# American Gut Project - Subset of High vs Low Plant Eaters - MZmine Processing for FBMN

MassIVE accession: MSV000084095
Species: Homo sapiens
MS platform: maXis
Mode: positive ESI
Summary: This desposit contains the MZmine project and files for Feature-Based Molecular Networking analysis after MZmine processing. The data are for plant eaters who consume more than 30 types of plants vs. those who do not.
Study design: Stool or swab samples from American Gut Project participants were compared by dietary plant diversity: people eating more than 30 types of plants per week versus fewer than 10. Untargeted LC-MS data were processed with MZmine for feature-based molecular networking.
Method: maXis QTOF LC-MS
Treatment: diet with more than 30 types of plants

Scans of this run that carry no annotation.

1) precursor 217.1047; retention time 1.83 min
mz_values <- c(156.110, 157.022, 161.148, 170.014, 170.062, 172.064, 178.113, 181.161, 184.888, 188.091, 191.005, 195.013, 211.996, 217.106)
intensity_values <- c(6, 11, 23, 9, 22, 9, 14, 7, 8, 11, 9, 8, 5, 100)

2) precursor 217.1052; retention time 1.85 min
mz_values <- c(84.081, 114.980, 124.090, 125.088, 126.914, 127.113, 134.081, 148.094, 158.077, 170.098, 171.042, 176.986, 178.999, 182.062, 183.048, 184.993, 194.102, 194.993, 214.058, 217.103)
intensity_values <- c(9, 6, 9, 11, 6, 9, 7, 9, 12, 8, 5, 7, 6, 10, 11, 10, 6, 6, 9, 100)

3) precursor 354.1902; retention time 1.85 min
mz_values <- c(81.069, 86.058, 102.094, 107.074, 120.132, 122.072, 130.062, 151.126, 158.093, 160.114, 161.986, 162.049, 162.116, 175.095, 180.083, 193.038, 202.127, 203.122, 221.153, 234.111, 255.095, 260.059, 272.170, 279.115, 282.968, 292.184, 298.183, 323.158, 326.987, 336.183, 337.214, 345.067, 346.219, 352.167, 352.217, 354.190)
intensity_values <- c(16, 10, 12, 9, 9, 10, 14, 12, 11, 10, 10, 10, 10, 15, 14, 10, 13, 11, 12, 12, 11, 16, 18, 9, 9, 13, 13, 12, 10, 41, 17, 10, 11, 12, 12, 100)

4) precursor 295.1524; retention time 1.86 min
mz_values <- c(86.096, 89.060, 96.088, 102.065, 109.098, 121.100, 125.013, 125.096, 131.051, 133.085, 141.093, 148.075, 157.055, 163.025, 165.129, 177.113, 181.039, 181.099, 190.136, 192.105, 207.055, 210.923, 219.140, 238.044, 250.128, 251.080, 264.055, 271.134, 276.215, 277.093, 277.149, 279.123, 287.018, 288.147, 293.145, 295.150)
intensity_values <- c(7, 8, 3, 4, 4, 4, 4, 3, 3, 5, 5, 3, 3, 5, 3, 4, 4, 3, 3, 4, 5, 3, 3, 4, 3, 6, 4, 5, 6, 4, 3, 3, 3, 3, 100, 68)

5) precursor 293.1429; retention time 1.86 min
mz_values <- c(84.079, 88.039, 129.074, 134.970, 137.016, 139.052, 144.075, 148.076, 156.083, 160.062, 161.063, 161.111, 163.030, 166.097, 167.068, 177.119, 183.089, 191.078, 202.117, 207.053, 209.032, 221.150, 223.030, 223.796, 239.161, 241.034, 246.114, 251.079, 259.047, 265.145, 274.177, 277.094, 282.865, 282.947, 291.133, 293.145)
intensity_values <- c(7, 6, 7, 6, 6, 8, 10, 7, 8, 6, 6, 8, 8, 6, 6, 8, 7, 8, 7, 21, 6, 9, 12, 8, 7, 15, 6, 21, 6, 9, 7, 7, 8, 8, 8, 100)

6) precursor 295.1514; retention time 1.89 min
mz_values <- c(86.094, 89.059, 100.990, 102.067, 105.031, 115.083, 123.034, 126.089, 135.114, 138.028, 139.052, 148.992, 153.093, 159.101, 161.069, 163.027, 166.048, 173.120, 174.136, 183.077, 183.793, 187.031, 188.118, 206.097, 207.052, 221.856, 225.080, 232.104, 234.011, 251.080, 260.152, 271.152, 277.090, 293.143, 293.234, 295.151)
intensity_values <- c(8, 20, 5, 10, 5, 6, 5, 5, 11, 6, 5, 5, 6, 5, 21, 17, 7, 10, 6, 5, 5, 7, 6, 7, 12, 6, 5, 5, 7, 13, 6, 5, 6, 100, 7, 82)

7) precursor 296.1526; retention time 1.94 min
mz_values <- c(76.041, 87.077, 89.062, 91.051, 110.073, 116.085, 124.082, 127.074, 138.021, 138.109, 140.074, 148.060, 177.110, 182.045, 187.149, 193.121, 195.088, 196.000, 205.040, 214.029, 217.063, 221.127, 223.026, 233.151, 239.008, 243.062, 249.032, 259.179, 271.913, 276.129, 277.140, 284.081, 286.140, 287.156, 294.149, 296.155)
intensity_values <- c(13, 12, 16, 15, 18, 14, 13, 18, 13, 14, 16, 14, 18, 16, 13, 14, 14, 13, 13, 13, 16, 15, 14, 15, 14, 15, 20, 14, 14, 13, 17, 18, 13, 19, 79, 100)

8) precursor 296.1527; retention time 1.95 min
mz_values <- c(84.084, 85.014, 95.062, 95.079, 96.089, 102.067, 115.059, 120.056, 120.079, 121.064, 136.078, 148.058, 149.062, 165.062, 176.070, 198.999, 200.007, 203.139, 207.100, 211.011, 214.037, 217.155, 219.190, 221.158, 226.064, 231.166, 240.184, 252.035, 255.086, 256.075, 261.123, 277.143, 277.187, 279.160, 294.141, 296.154)
intensity_values <- c(21, 16, 11, 17, 13, 30, 10, 13, 13, 23, 17, 11, 13, 14, 11, 16, 13, 12, 11, 14, 15, 11, 11, 14, 15, 11, 13, 11, 13, 11, 15, 23, 25, 21, 29, 100)

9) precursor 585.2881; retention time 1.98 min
mz_values <- c(124.085, 134.065, 134.092, 152.074, 161.068, 163.021, 206.963, 209.110, 245.154, 245.991, 258.100, 274.096, 295.157, 300.226, 312.184, 314.160, 315.132, 319.092, 329.129, 339.110, 354.194, 373.938, 404.420, 420.316, 421.477, 443.122, 490.267, 505.334, 525.247, 525.284, 526.292, 529.623, 548.880, 583.295, 583.556, 585.289)
intensity_values <- c(1, 2, 1, 2, 1, 1, 2, 1, 1, 2, 1, 2, 1, 1, 1, 1, 1, 2, 2, 1, 1, 2, 1, 1, 1, 1, 2, 1, 1, 6, 2, 1, 2, 46, 1, 100)

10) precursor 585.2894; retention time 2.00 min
mz_values <- c(159.092, 179.126, 184.129, 188.074, 207.064, 209.121, 216.163, 226.094, 227.156, 239.129, 279.181, 279.995, 287.150, 302.962, 311.127, 312.105, 312.170, 313.197, 315.177, 325.210, 331.121, 339.172, 340.160, 351.106, 351.190, 354.181, 356.195, 357.175, 362.120, 386.179, 522.265, 525.216, 525.291, 526.279, 583.293, 585.288)
intensity_values <- c(1, 1, 1, 1, 1, 1, 1, 1, 1, 1, 1, 1, 1, 1, 1, 1, 1, 1, 2, 1, 1, 1, 1, 1, 1, 1, 1, 1, 1, 2, 1, 1, 15, 2, 37, 100)

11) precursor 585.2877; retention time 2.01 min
mz_values <- c(79.054, 87.098, 150.088, 153.070, 165.056, 185.985, 205.994, 213.079, 215.120, 219.075, 220.093, 233.088, 264.107, 276.123, 301.078, 309.917, 315.659, 321.087, 348.114, 354.063, 357.169, 387.132, 391.127, 414.012, 416.185, 424.214, 430.077, 434.031, 437.047, 484.150, 525.288, 526.286, 551.449, 582.320, 583.295, 585.287)
intensity_values <- c(1, 1, 2, 1, 1, 1, 2, 1, 2, 1, 1, 1, 2, 1, 2, 1, 2, 1, 1, 2, 2, 1, 2, 1, 1, 1, 1, 2, 1, 2, 6, 2, 1, 2, 40, 100)

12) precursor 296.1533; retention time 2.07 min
mz_values <- c(80.054, 86.095, 89.059, 91.056, 105.001, 109.102, 111.072, 112.089, 119.069, 124.104, 133.092, 136.054, 140.040, 142.071, 150.044, 165.074, 166.127, 167.014, 179.117, 181.038, 184.994, 192.144, 196.061, 199.120, 212.075, 217.158, 219.071, 221.137, 223.174, 229.067, 229.133, 235.094, 277.194, 278.177, 294.144, 296.151)
intensity_values <- c(13, 23, 100, 14, 13, 11, 14, 12, 12, 15, 14, 14, 15, 12, 12, 16, 12, 14, 12, 17, 15, 16, 12, 15, 13, 11, 15, 11, 21, 12, 12, 12, 30, 12, 36, 97)

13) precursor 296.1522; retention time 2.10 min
mz_values <- c(80.056, 89.058, 107.047, 109.074, 111.042, 111.068, 114.064, 114.107, 115.053, 119.085, 121.101, 122.011, 122.992, 125.096, 133.091, 138.036, 138.099, 150.104, 153.091, 162.030, 162.066, 167.145, 175.063, 183.109, 204.781, 221.138, 233.173, 249.125, 250.176, 259.078, 261.189, 277.190, 279.177, 279.207, 294.150, 296.152)
intensity_values <- c(16, 16, 8, 8, 12, 10, 9, 13, 8, 16, 10, 8, 10, 21, 20, 8, 9, 11, 12, 13, 10, 9, 8, 8, 8, 8, 8, 9, 10, 8, 12, 10, 13, 15, 19, 100)

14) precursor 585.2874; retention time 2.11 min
mz_values <- c(100.078, 129.050, 130.065, 159.097, 210.117, 251.130, 255.115, 258.112, 287.169, 290.114, 290.854, 295.146, 297.165, 300.220, 302.094, 306.926, 309.161, 311.101, 314.202, 329.029, 342.225, 356.193, 373.085, 378.957, 405.121, 422.085, 470.267, 525.288, 526.294, 527.300, 544.118, 563.673, 583.145, 583.177, 583.293, 585.288)
intensity_values <- c(1, 1, 1, 1, 1, 1, 1, 1, 1, 1, 1, 2, 1, 2, 1, 1, 1, 1, 1, 1, 1, 1, 1, 1, 1, 1, 1, 20, 3, 2, 1, 1, 1, 1, 84, 100)

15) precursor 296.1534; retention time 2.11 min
mz_values <- c(86.096, 89.050, 102.066, 111.073, 117.068, 120.030, 120.080, 123.041, 124.083, 132.100, 133.085, 143.088, 144.075, 151.039, 151.147, 153.085, 160.110, 163.038, 164.120, 175.089, 183.111, 184.991, 195.101, 211.865, 228.752, 233.223, 236.037, 239.731, 240.157, 273.192, 277.194, 278.168, 280.143, 294.140, 294.176, 296.155)
intensity_values <- c(18, 17, 34, 25, 21, 24, 16, 28, 26, 21, 31, 21, 16, 18, 18, 16, 17, 15, 21, 17, 18, 18, 18, 18, 18, 16, 19, 18, 16, 17, 25, 17, 16, 19, 42, 100)

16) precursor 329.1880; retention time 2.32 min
mz_values <- c(89.059, 90.063, 102.068, 107.075, 121.074, 122.076, 131.072, 133.084, 134.088, 144.078, 145.087, 149.043, 163.123, 166.090, 175.092, 177.111, 178.117, 188.106, 219.075, 221.138, 223.153, 237.153, 239.148, 263.167, 265.169, 265.200, 273.193, 282.124, 283.173, 284.179, 291.207, 294.175, 309.216, 327.166, 327.229, 329.186)
intensity_values <- c(100, 7, 4, 3, 3, 3, 4, 39, 4, 33, 5, 4, 5, 22, 3, 22, 6, 5, 3, 7, 3, 3, 3, 3, 2, 3, 4, 5, 12, 3, 14, 3, 7, 6, 33, 5)

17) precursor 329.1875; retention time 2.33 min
mz_values <- c(86.096, 89.059, 90.063, 107.055, 107.072, 122.062, 124.076, 130.095, 131.075, 133.085, 134.086, 144.077, 149.110, 166.089, 175.095, 177.111, 178.118, 184.130, 188.105, 195.093, 217.110, 221.139, 266.166, 273.192, 282.120, 283.175, 291.207, 292.209, 309.218, 310.238, 327.130, 327.159, 327.228, 329.189)
intensity_values <- c(4, 100, 5, 3, 4, 5, 9, 4, 4, 71, 7, 42, 3, 32, 5, 49, 8, 4, 5, 4, 4, 15, 4, 4, 5, 4, 16, 3, 11, 7, 4, 4, 38, 3)

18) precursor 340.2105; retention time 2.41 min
mz_values <- c(76.039, 80.054, 87.044, 89.059, 102.068, 107.070, 111.072, 120.079, 124.080, 131.069, 133.086, 135.081, 135.102, 136.076, 146.094, 155.100, 164.104, 168.108, 177.112, 178.114, 179.117, 199.117, 265.178, 274.182, 275.181, 292.158, 292.195, 305.223, 310.167, 311.171, 320.182, 323.196, 323.232, 338.195, 338.252, 340.209)
intensity_values <- c(4, 27, 3, 100, 28, 3, 8, 2, 10, 3, 69, 3, 3, 3, 7, 7, 2, 3, 19, 3, 3, 2, 7, 6, 3, 3, 5, 3, 9, 2, 5, 3, 8, 49, 3, 4)

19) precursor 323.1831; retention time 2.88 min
mz_values <- c(84.080, 95.086, 163.125, 194.122, 251.198, 262.179, 307.187, 321.158, 321.252, 323.183)
intensity_values <- c(1, 1, 1, 1, 1, 1, 1, 1, 1, 100)

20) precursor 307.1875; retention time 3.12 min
mz_values <- c(81.067, 84.079, 91.052, 93.067, 95.084, 95.965, 105.068, 109.102, 117.072, 121.062, 126.025, 133.100, 135.080, 139.081, 147.119, 148.077, 149.118, 186.118, 189.146, 196.110, 218.052, 224.168, 234.184, 236.167, 249.192, 251.198, 272.808, 274.190, 275.220, 283.687, 287.184, 291.090, 291.247, 295.130, 305.166, 307.188)
intensity_values <- c(1, 1, 1, 1, 2, 1, 1, 2, 1, 1, 2, 2, 1, 1, 1, 1, 1, 1, 1, 1, 1, 1, 1, 1, 1, 1, 1, 1, 1, 1, 1, 1, 1, 1, 4, 100)

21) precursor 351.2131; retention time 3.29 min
mz_values <- c(116.066, 122.093, 135.089, 142.814, 146.061, 146.098, 151.082, 152.130, 162.115, 163.121, 177.142, 177.162, 179.153, 189.079, 237.149, 239.120, 256.138, 275.203, 287.209, 288.153, 293.189, 298.277, 300.145, 304.267, 305.257, 329.189, 331.264, 331.288, 332.205, 334.262, 334.954, 335.199, 341.238, 349.198, 349.280, 351.216)
intensity_values <- c(4, 4, 4, 4, 4, 5, 6, 7, 7, 7, 12, 6, 7, 6, 5, 4, 4, 6, 5, 7, 5, 5, 5, 6, 8, 5, 6, 6, 7, 5, 4, 6, 4, 45, 37, 100)

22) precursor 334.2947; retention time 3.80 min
mz_values <- c(85.029, 86.076, 88.074, 126.052, 132.103, 133.105, 153.152, 162.108, 166.106, 167.110, 171.141, 177.129, 187.108, 200.171, 201.074, 212.188, 220.144, 227.201, 239.206, 242.249, 243.252, 253.041, 270.138, 279.229, 283.146, 286.276, 287.270, 292.093, 299.246, 305.230, 307.211, 307.258, 315.220, 317.244, 332.218, 334.295)
intensity_values <- c(1, 1, 5, 1, 6, 1, 1, 1, 4, 1, 1, 2, 1, 1, 1, 2, 1, 2, 1, 18, 1, 1, 1, 2, 1, 8, 2, 1, 2, 1, 1, 1, 1, 1, 1, 100)

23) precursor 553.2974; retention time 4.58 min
mz_values <- c(79.054, 81.069, 95.085, 105.066, 107.087, 115.079, 119.085, 121.099, 123.117, 133.086, 133.102, 142.059, 147.115, 149.134, 156.076, 161.131, 175.146, 199.095, 231.212, 232.213, 287.148, 313.213, 373.243, 425.213, 433.252, 465.250, 479.264, 491.293, 493.276, 494.275, 551.355, 553.299)
intensity_values <- c(2, 3, 1, 1, 1, 1, 3, 2, 2, 2, 2, 2, 2, 1, 2, 2, 1, 1, 2, 1, 1, 1, 3, 1, 3, 3, 1, 2, 9, 2, 100, 58)

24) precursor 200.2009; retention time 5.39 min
mz_values <- c(84.081, 106.065, 113.078, 138.967, 139.053, 155.975, 156.978, 159.959, 182.193, 200.202)
intensity_values <- c(14, 6, 13, 8, 11, 14, 9, 7, 8, 100)

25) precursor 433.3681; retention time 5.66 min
mz_values <- c(81.069, 83.086, 84.085, 95.085, 97.107, 100.075, 111.115, 121.098, 123.080, 135.078, 139.149, 140.147, 149.896, 151.076, 152.079, 153.078, 158.104, 158.160, 161.056, 165.090, 165.164, 167.062, 177.090, 178.100, 191.108, 197.102, 205.126, 219.135, 232.107, 233.135, 295.299, 296.298, 358.255, 397.348, 415.360, 416.363)
intensity_values <- c(4, 3, 2, 8, 3, 2, 4, 3, 6, 4, 5, 2, 3, 100, 15, 2, 2, 3, 3, 6, 3, 3, 22, 4, 14, 2, 27, 4, 2, 2, 41, 6, 3, 3, 35, 3)

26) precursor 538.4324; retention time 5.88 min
mz_values <- c(79.047, 85.100, 89.058, 95.085, 111.116, 119.086, 155.100, 166.094, 167.147, 177.089, 177.113, 182.154, 255.241, 283.179, 283.263, 284.268, 285.273, 288.228, 297.231, 305.158, 311.296, 312.296, 342.955, 350.280, 416.344, 444.379, 509.291, 517.401, 518.399, 519.399, 521.254, 521.392, 535.342, 536.329, 536.377, 536.463)
intensity_values <- c(1, 2, 4, 2, 1, 3, 1, 1, 1, 2, 2, 1, 2, 2, 100, 16, 3, 1, 1, 1, 6, 2, 1, 1, 1, 1, 2, 1, 2, 2, 1, 3, 2, 2, 1, 2)

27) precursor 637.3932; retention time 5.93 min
mz_values <- c(81.068, 93.070, 95.086, 119.086, 121.101, 133.103, 149.133, 155.090, 161.139, 163.150, 175.121, 177.167, 189.165, 190.142, 203.142, 219.210, 221.141, 260.170, 262.183, 297.273, 309.275, 311.299, 341.326, 397.304, 457.332, 458.322, 515.369, 517.351, 518.361, 521.391, 577.367, 578.367, 634.391, 635.422, 635.477, 637.393)
intensity_values <- c(3, 3, 2, 2, 3, 3, 3, 2, 2, 4, 2, 3, 2, 2, 2, 2, 2, 2, 3, 2, 7, 3, 3, 3, 7, 2, 2, 7, 4, 2, 5, 3, 2, 12, 100, 98)

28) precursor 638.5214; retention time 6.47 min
mz_values <- c(81.069, 85.104, 89.059, 91.059, 109.101, 113.028, 117.075, 119.084, 133.084, 135.117, 136.119, 137.124, 141.063, 199.170, 229.197, 255.115, 264.023, 283.163, 305.250, 311.293, 312.292, 313.285, 321.262, 346.324, 353.296, 355.265, 386.255, 392.404, 403.372, 456.687, 507.032, 517.384, 575.387, 593.465, 635.450, 638.523)
intensity_values <- c(7, 4, 4, 3, 4, 3, 3, 4, 8, 5, 4, 6, 3, 5, 4, 4, 3, 3, 3, 100, 9, 5, 4, 3, 3, 3, 4, 3, 3, 3, 3, 5, 5, 8, 6, 66)

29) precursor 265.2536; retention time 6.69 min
mz_values <- c(81.067, 83.083, 95.082, 97.102, 107.083, 109.098, 121.103, 123.120, 125.094, 127.112, 135.119, 139.103, 149.131, 151.150, 163.139, 177.154, 179.115, 191.176, 247.244, 248.240, 265.254)
intensity_values <- c(6, 5, 5, 9, 18, 7, 9, 9, 6, 7, 25, 8, 6, 8, 7, 8, 4, 7, 31, 6, 100)

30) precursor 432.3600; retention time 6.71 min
mz_values <- c(83.084, 98.981, 99.116, 107.047, 108.057, 109.102, 116.063, 121.064, 122.073, 123.078, 123.117, 133.085, 135.081, 150.066, 151.075, 152.078, 163.077, 163.113, 165.090, 167.062, 175.077, 176.081, 177.090, 189.089, 191.107, 192.105, 217.115, 231.137, 249.265, 287.179, 312.297, 413.344, 414.350, 415.351, 416.356, 430.382)
intensity_values <- c(2, 3, 2, 2, 2, 2, 2, 3, 4, 3, 2, 1, 2, 9, 54, 6, 3, 2, 2, 2, 2, 3, 5, 4, 12, 1, 2, 1, 1, 1, 2, 6, 100, 31, 3, 2)

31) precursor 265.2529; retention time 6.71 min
mz_values <- c(79.053, 83.049, 83.075, 93.069, 111.079, 121.101, 122.933, 123.114, 127.115, 137.135, 149.134, 151.154, 165.152, 246.190, 247.242, 265.254)
intensity_values <- c(8, 8, 13, 9, 13, 17, 6, 17, 11, 6, 11, 13, 8, 8, 12, 100)

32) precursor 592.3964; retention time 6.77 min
mz_values <- c(85.027, 91.056, 111.117, 122.073, 123.081, 124.087, 135.080, 138.066, 150.068, 151.075, 152.080, 163.074, 163.112, 164.084, 165.087, 173.134, 175.075, 176.086, 177.089, 191.105, 216.078, 217.086, 240.180, 247.099, 373.313, 416.366, 417.369, 418.372, 419.374, 441.369, 482.381, 483.379, 557.388, 590.482)
intensity_values <- c(1, 1, 3, 3, 6, 1, 3, 1, 16, 75, 6, 1, 1, 3, 1, 1, 10, 3, 2, 12, 5, 9, 1, 1, 1, 100, 32, 3, 1, 1, 5, 3, 4, 1)

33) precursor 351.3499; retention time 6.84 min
mz_values <- c(81.069, 112.088, 112.144, 123.081, 179.146, 185.137, 263.050, 295.072, 316.170, 334.285, 349.124, 349.171, 349.272)
intensity_values <- c(6, 100, 7, 11, 10, 7, 6, 8, 9, 10, 6, 15, 14)

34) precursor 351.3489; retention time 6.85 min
mz_values <- c(79.055, 90.057, 109.063, 109.099, 112.087, 113.091, 123.113, 179.145, 207.210, 223.145, 287.199, 293.213, 311.274, 315.236, 334.218, 349.183, 349.271, 349.354, 351.350)
intensity_values <- c(8, 8, 10, 5, 100, 17, 6, 6, 6, 8, 5, 9, 7, 10, 9, 18, 5, 6, 22)

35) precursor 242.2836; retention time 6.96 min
mz_values <- c(242.288, 242.371)
intensity_values <- c(100, 4)

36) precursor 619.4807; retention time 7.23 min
mz_values <- c(79.056, 81.071, 95.084, 107.083, 109.101, 110.104, 111.046, 111.118, 124.119, 131.075, 133.063, 133.102, 149.138, 171.140, 172.140, 179.105, 199.170, 200.172, 227.200, 228.201, 229.241, 243.196, 255.231, 257.240, 276.225, 299.143, 309.288, 311.949, 318.241, 365.352, 499.385, 539.998, 558.009, 558.428, 599.515, 617.442)
intensity_values <- c(3, 4, 7, 3, 3, 3, 3, 3, 3, 3, 4, 3, 3, 22, 8, 3, 100, 11, 76, 9, 3, 3, 45, 3, 3, 4, 3, 3, 3, 3, 4, 3, 3, 3, 4, 3)

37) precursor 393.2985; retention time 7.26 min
mz_values <- c(95.082, 121.041, 149.023, 150.117, 163.059, 167.040, 175.147, 188.052, 199.161, 268.201, 281.165, 331.183, 373.283, 373.367, 375.296, 375.370, 377.326, 391.311, 393.299)
intensity_values <- c(2, 3, 2, 2, 4, 3, 3, 2, 3, 2, 2, 2, 2, 2, 2, 2, 3, 4, 100)

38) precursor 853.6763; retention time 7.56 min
mz_values <- c(82.071, 95.084, 122.102, 131.085, 133.088, 137.131, 139.112, 157.102, 172.127, 199.175, 205.205, 227.201, 227.933, 228.203, 245.936, 256.132, 283.264, 284.270, 307.262, 308.265, 311.297, 312.296, 325.277, 326.277, 597.447, 808.005, 809.010, 832.711, 849.576, 849.718, 850.602, 850.663, 850.728, 851.529, 851.668, 853.676)
intensity_values <- c(1, 1, 1, 1, 1, 1, 1, 1, 1, 1, 1, 7, 1, 1, 1, 1, 6, 4, 1, 1, 8, 4, 2, 1, 1, 6, 1, 1, 1, 3, 1, 4, 2, 1, 2, 100)

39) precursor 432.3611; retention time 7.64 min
mz_values <- c(81.068, 83.087, 98.983, 116.993, 121.064, 135.079, 145.099, 147.115, 150.065, 151.072, 152.084, 153.052, 158.073, 163.074, 163.114, 164.082, 165.081, 173.095, 175.111, 176.082, 177.088, 178.089, 188.081, 189.091, 191.106, 192.111, 193.087, 193.197, 217.123, 399.331, 412.363, 414.343, 415.357, 429.370, 430.376, 432.360)
intensity_values <- c(3, 2, 31, 7, 2, 5, 3, 2, 3, 7, 11, 2, 2, 3, 4, 35, 2, 2, 2, 2, 2, 2, 2, 9, 100, 15, 3, 3, 2, 2, 2, 3, 2, 11, 33, 30)

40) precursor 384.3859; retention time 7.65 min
mz_values <- c(81.069, 85.102, 97.099, 114.093, 147.002, 175.117, 217.197, 249.187, 249.995, 273.177, 332.346, 366.395, 382.320)
intensity_values <- c(32, 53, 49, 44, 41, 43, 50, 35, 47, 32, 47, 56, 100)
